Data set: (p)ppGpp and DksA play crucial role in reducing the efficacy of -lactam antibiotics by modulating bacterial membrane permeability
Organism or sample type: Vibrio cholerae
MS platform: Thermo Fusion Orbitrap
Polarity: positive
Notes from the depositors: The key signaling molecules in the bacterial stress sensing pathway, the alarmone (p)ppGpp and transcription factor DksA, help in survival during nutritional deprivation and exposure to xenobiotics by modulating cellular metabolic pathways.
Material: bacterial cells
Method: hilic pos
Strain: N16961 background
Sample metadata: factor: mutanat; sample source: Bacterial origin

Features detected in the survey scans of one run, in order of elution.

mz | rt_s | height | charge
260.161 | 183 | 6.5e4 | 1
189.087 | 183 | 5.8e4 | -
227.043 | 183 | 4.5e4 | -
318.279 | 183 | 3.5e4 | -
207.080 | 183 | 3.1e4 | -
112.037 | 183 | 1.4e4 | -
217.118 | 183 | 1.4e4 | -
394.197 | 183 | 1.0e4 | -
334.176 | 183 | 7.7e3 | -
282.279 | 183 | 5.7e3 | -
207.159 | 183 | 4.8e3 | -
113.048 | 185 | 6.6e4 | -
258.279 | 185 | 4.8e4 | -
242.284 | 185 | 4.6e4 | 1
144.066 | 185 | 3.3e4 | -
357.326 | 185 | 2.5e4 | -
102.128 | 185 | 1.6e4 | -
112.065 | 185 | 1.5e4 | -
228.232 | 185 | 1.4e4 | -
151.004 | 185 | 7.3e3 | -
223.135 | 185 | 7.2e3 | -
94.040 | 185 | 5.7e3 | -
359.231 | 187 | 4.9e4 | -
320.295 | 187 | 4.5e4 | 1
680.480 | 187 | 3.2e4 | -
127.073 | 187 | 1.5e4 | -
430.244 | 187 | 1.1e4 | -
373.802 | 187 | 1.0e4 | -
522.597 | 187 | 8.5e3 | -
536.345 | 187 | 6.5e3 | -
99.081 | 187 | 6.2e3 | -
230.158 | 187 | 5.9e3 | -
550.629 | 187 | 5.7e3 | -
124.087 | 187 | 5.1e3 | -
754.926 | 189 | 4.6e4 | -
752.929 | 189 | 3.9e4 | -
756.923 | 189 | 3.4e4 | -
777.852 | 189 | 3.3e4 | -
775.855 | 189 | 3.2e4 | -
773.858 | 189 | 3.0e4 | -
